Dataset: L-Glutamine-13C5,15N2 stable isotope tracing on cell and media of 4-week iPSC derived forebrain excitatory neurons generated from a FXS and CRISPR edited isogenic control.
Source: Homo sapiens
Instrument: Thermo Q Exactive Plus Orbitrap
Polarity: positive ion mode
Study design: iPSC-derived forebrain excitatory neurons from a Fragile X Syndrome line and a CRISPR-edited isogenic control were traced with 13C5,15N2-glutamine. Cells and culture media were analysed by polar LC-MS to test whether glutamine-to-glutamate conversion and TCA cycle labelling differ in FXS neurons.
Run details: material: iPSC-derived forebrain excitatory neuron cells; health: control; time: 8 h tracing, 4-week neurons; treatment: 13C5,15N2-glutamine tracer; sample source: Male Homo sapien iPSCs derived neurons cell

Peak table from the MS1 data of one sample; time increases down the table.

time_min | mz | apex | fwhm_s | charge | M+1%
6.61 | 152.082 | 1.8e5 | 52 | - | -
6.61 | 319.167 | 1.6e5 | 9 | - | -
6.61 | 227.175 | 1.6e5 | 39 | - | -
6.61 | 190.050 | 1.1e5 | 42 | - | -
6.61 | 259.190 | 9.2e4 | 26 | - | -
6.63 | 577.204 | 5.8e5 | 13 | 1 | 31
6.63 | 120.084 | 3.8e5 | 10 | - | -
6.63 | 182.071 | 2.5e5 | 16 | - | -
6.63 | 604.214 | 2.2e5 | 13 | - | -
6.63 | 327.158 | 2.1e5 | 16 | - | -
6.63 | 308.113 | 1.6e5 | 16 | - | -
6.63 | 388.342 | 1.4e5 | 59 | - | -
6.63 | 75.076 | 1.4e5 | 9 | - | -
6.63 | 555.221 | 1.3e5 | 16 | - | -
6.63 | 591.153 | 1.2e5 | 6 | - | -
6.63 | 175.119 | 1.2e5 | 62 | - | -
6.63 | 215.094 | 9.9e4 | 16 | - | -
6.63 | 262.069 | 9.1e4 | 19 | - | -
6.63 | 183.160 | 6.9e4 | 53 | - | -
6.66 | 116.061 | 4.2e5 | 13 | - | -
6.66 | 251.054 | 1.5e5 | 24 | - | -
6.66 | 207.107 | 1.5e5 | 57 | - | -
6.66 | 155.082 | 1.4e5 | 69 | - | -
6.66 | 187.108 | 1.3e5 | 32 | - | -
6.66 | 280.118 | 1.3e5 | 13 | - | -
6.66 | 587.225 | 1.1e5 | 11 | - | -
6.66 | 108.081 | 1.0e5 | 20 | - | -
6.66 | 404.071 | 7.8e4 | 11 | - | -
6.68 | 227.048 | 2.0e5 | 23 | - | -
6.68 | 344.112 | 1.7e5 | 10 | - | -
6.68 | 316.136 | 1.3e5 | 55 | - | -
6.68 | 731.223 | 1.2e5 | 9 | - | -
6.68 | 500.188 | 1.2e5 | 10 | - | -
6.68 | 298.128 | 1.2e5 | 11 | - | -
6.68 | 548.067 | 9.8e4 | 14 | - | -
6.68 | 171.153 | 9.6e4 | 24 | - | -
6.68 | 119.085 | 7.1e4 | 14 | - | -
6.68 | 138.091 | 6.6e4 | 46 | - | -
6.70 | 160.076 | 3.3e5 | 13 | - | -
6.70 | 144.081 | 2.0e5 | 13 | - | -
6.70 | 226.108 | 1.9e5 | 17 | - | -
6.70 | 198.076 | 1.1e5 | 13 | - | -
6.70 | 211.105 | 1.1e5 | 10 | - | -
6.70 | 115.095 | 1.0e5 | 20 | - | -
6.70 | 212.212 | 1.0e5 | 19 | - | -
6.70 | 156.138 | 8.3e4 | 60 | - | -
6.70 | 237.196 | 8.1e4 | 37 | - | -
6.70 | 261.121 | 7.9e4 | 20 | - | -
6.70 | 215.158 | 6.0e4 | 34 | - | -
6.73 | 121.065 | 9.1e5 | 13 | 1 | 11
6.73 | 223.108 | 5.7e5 | 13 | - | -
6.73 | 137.060 | 3.7e5 | 13 | - | -
6.73 | 208.097 | 2.6e5 | 14 | - | -
6.73 | 142.096 | 2.3e5 | 11 | - | -
6.73 | 109.065 | 1.9e5 | 10 | - | -
6.73 | 252.049 | 1.8e5 | 17 | - | -
6.73 | 620.209 | 1.8e5 | 11 | - | -
6.73 | 260.058 | 1.7e5 | 11 | - | -
6.73 | 142.123 | 1.4e5 | 96 | - | -
6.73 | 137.072 | 1.3e5 | 9 | - | -
6.73 | 401.102 | 1.1e5 | 10 | - | -
6.73 | 106.065 | 1.0e5 | 14 | - | -
6.73 | 269.211 | 8.4e4 | 23 | - | -
6.73 | 87.094 | 7.0e4 | 24 | - | -
6.73 | 170.092 | 6.9e4 | 16 | - | -
6.73 | 172.169 | 6.0e4 | 40 | - | -
6.75 | 90.092 | 9.1e5 | 119 | - | -
6.75 | 370.164 | 5.0e5 | 10 | 1 | 16
6.75 | 183.078 | 4.2e5 | 16 | - | -
6.75 | 164.071 | 4.0e5 | 14 | - | -
6.75 | 204.063 | 3.3e5 | 14 | - | -
6.75 | 103.055 | 3.0e5 | 14 | - | -
6.75 | 437.133 | 1.3e5 | 13 | - | -
6.75 | 100.040 | 1.0e5 | 68 | - | -
6.75 | 155.154 | 9.4e4 | 20 | - | -
6.75 | 134.071 | 7.8e4 | 11 | - | -
6.75 | 275.103 | 7.4e4 | 19 | - | -
6.75 | 170.081 | 7.3e4 | 45 | - | -
6.78 | 122.081 | 8.5e5 | 4 | - | -
6.78 | 182.088 | 5.0e5 | 10 | - | -
6.78 | 132.081 | 4.1e5 | 13 | - | -
6.78 | 318.109 | 3.1e5 | 10 | - | -
6.78 | 171.075 | 2.7e5 | 11 | - | -
6.78 | 206.081 | 2.7e5 | 13 | - | -
6.78 | 455.185 | 2.0e5 | 13 | - | -
6.78 | 107.049 | 1.8e5 | 13 | - | -
6.78 | 403.189 | 1.6e5 | 13 | - | -
6.78 | 136.081 | 1.6e5 | 10 | - | -
6.78 | 610.161 | 1.0e5 | 7 | - | -
6.78 | 632.155 | 8.4e4 | 9 | - | -
6.78 | 239.149 | 8.4e4 | 46 | - | -
6.78 | 160.097 | 8.1e4 | 13 | - | -
6.78 | 181.097 | 6.7e4 | 29 | - | -
6.80 | 260.072 | 4.1e5 | 19 | - | -
6.80 | 220.098 | 2.3e5 | 13 | - | -
6.80 | 420.180 | 1.8e5 | 10 | - | -
6.80 | 566.198 | 1.6e5 | 11 | 1 | 54
6.80 | 165.063 | 1.5e5 | 10 | - | -
6.80 | 445.165 | 1.5e5 | 14 | - | -
6.80 | 499.187 | 1.3e5 | 9 | - | -
6.80 | 279.059 | 1.2e5 | 11 | - | -
6.80 | 426.151 | 1.2e5 | 14 | - | -
6.80 | 472.176 | 1.2e5 | 14 | - | -
6.80 | 278.065 | 1.0e5 | 6 | - | -
6.80 | 193.095 | 1.0e5 | 23 | - | -
6.80 | 165.102 | 8.9e4 | 29 | - | -
6.80 | 588.179 | 7.7e4 | 7 | - | -
6.80 | 186.149 | 5.8e4 | 9 | - | -
6.82 | 300.159 | 4.5e5 | 10 | - | -
6.82 | 299.065 | 3.0e5 | 10 | - | -
6.82 | 222.043 | 2.5e5 | 14 | - | -
6.82 | 407.106 | 1.3e5 | 13 | - | -
6.82 | 488.170 | 1.1e5 | 10 | - | -
6.82 | 178.059 | 1.0e5 | 23 | - | -
6.82 | 458.144 | 8.8e4 | 9 | - | -
6.82 | 244.025 | 8.6e4 | 10 | - | -
6.82 | 238.108 | 8.4e4 | 10 | - | -
6.82 | 383.217 | 5.5e4 | 13 | - | -
6.85 | 429.101 | 3.5e5 | 14 | - | -
6.85 | 242.019 | 2.0e5 | 14 | - | -
6.85 | 286.104 | 1.9e5 | 20 | - | -
6.85 | 267.072 | 7.5e4 | 10 | - | -
6.85 | 169.134 | 7.2e4 | 30 | - | -
6.87 | 285.070 | 1.0e5 | 13 | - | -
6.87 | 187.144 | 9.7e4 | 16 | - | -
6.87 | 119.086 | 7.7e4 | 23 | - | -
6.87 | 237.164 | 4.8e4 | 7 | - | -
6.90 | 376.175 | 2.3e5 | 9 | - | -
6.90 | 195.113 | 9.4e4 | 26 | - | -
6.90 | 302.081 | 6.9e4 | 11 | - | -
6.92 | 248.027 | 2.2e5 | 12 | - | -
6.92 | 137.107 | 8.3e4 | 43 | - | -
6.92 | 116.127 | 8.3e4 | 35 | - | -
6.92 | 112.112 | 7.5e4 | 49 | - | -
6.92 | 404.071 | 6.3e4 | 6 | - | -
6.92 | 400.244 | 5.2e4 | 16 | - | -
6.92 | 436.342 | 4.4e4 | 12 | - | -
6.94 | 333.169 | 2.5e5 | 16 | - | -
6.94 | 97.992 | 1.2e5 | 43 | - | -
6.94 | 163.098 | 8.7e4 | 22 | - | -
6.94 | 124.112 | 7.2e4 | 45 | - | -
6.94 | 155.107 | 6.5e4 | 9 | - | -
6.94 | 284.036 | 4.8e4 | 6 | - | -
6.94 | 95.024 | 4.2e4 | 14 | - | -
6.97 | 192.087 | 3.6e5 | 12 | - | -
6.97 | 360.180 | 3.0e5 | 16 | - | -
6.97 | 244.064 | 2.6e5 | 10 | - | -
6.97 | 123.079 | 1.2e5 | 13 | - | -
6.97 | 166.064 | 1.1e5 | 17 | - | -
6.97 | 153.102 | 1.0e5 | 27 | - | -
6.97 | 87.045 | 7.3e4 | 20 | - | -
6.97 | 129.139 | 6.0e4 | 20 | - | -
6.97 | 154.123 | 5.4e4 | 16 | - | -
6.97 | 108.069 | 5.3e4 | 29 | - | -
6.99 | 204.087 | 1.1e5 | 27 | - | -
6.99 | 186.076 | 1.0e5 | 12 | - | -
6.99 | 122.007 | 1.0e5 | 14 | - | -
6.99 | 165.068 | 8.2e4 | 27 | - | -
6.99 | 83.086 | 7.8e4 | 40 | - | -
6.99 | 128.144 | 6.7e4 | 45 | - | -
6.99 | 582.272 | 5.2e4 | 13 | - | -
6.99 | 183.113 | 4.8e4 | 12 | - | -
6.99 | 105.070 | 4.6e4 | 17 | - | -
7.02 | 128.954 | 7.0e5 | 13 | - | -
7.02 | 163.110 | 5.8e5 | 12 | - | -
7.02 | 102.092 | 4.8e5 | 14 | - | -
7.02 | 148.043 | 4.1e5 | 13 | - | -
7.02 | 343.190 | 2.7e5 | 14 | - | -
7.02 | 124.041 | 1.2e5 | 20 | - | -
7.02 | 118.123 | 8.9e4 | 33 | - | -
7.02 | 127.050 | 7.4e4 | 42 | - | -
7.02 | 124.076 | 6.7e4 | 49 | - | -
7.02 | 340.259 | 5.9e4 | 36 | - | -
7.02 | 164.093 | 5.7e4 | 20 | - | -
7.02 | 150.103 | 5.6e4 | 13 | - | -
7.02 | 708.511 | 5.2e4 | 9 | - | -
7.02 | 128.090 | 4.7e4 | 10 | - | -
7.04 | 162.104 | 4.6e5 | 13 | - | -
7.04 | 139.018 | 3.5e5 | 85 | - | -
7.04 | 278.101 | 3.5e5 | 13 | - | -
7.04 | 162.091 | 2.8e5 | 9 | - | -
7.04 | 103.039 | 2.4e5 | 13 | - | -
7.04 | 162.046 | 2.2e5 | 12 | - | -
7.04 | 144.928 | 1.8e5 | 12 | - | -
7.04 | 162.130 | 1.7e5 | 13 | - | -
7.04 | 185.092 | 1.2e5 | 47 | - | -
7.04 | 137.071 | 1.1e5 | 47 | - | -
7.04 | 100.051 | 1.0e5 | 60 | - | -
7.04 | 220.085 | 8.7e4 | 7 | - | -
7.04 | 85.029 | 7.7e4 | 14 | - | -
7.04 | 153.077 | 6.4e4 | 14 | - | -
7.04 | 198.128 | 5.9e4 | 14 | - | -
7.04 | 146.060 | 5.1e4 | 6 | - | -
7.04 | 140.071 | 4.5e4 | 17 | - | -
7.06 | 162.127 | 3.0e5 | 7 | - | -
7.06 | 162.096 | 2.3e5 | 10 | - | -
7.06 | 146.118 | 1.3e5 | 13 | - | -
7.06 | 250.010 | 1.2e5 | 6 | - | -
7.06 | 162.136 | 1.0e5 | 9 | - | -
7.06 | 186.944 | 9.6e4 | 9 | - | -
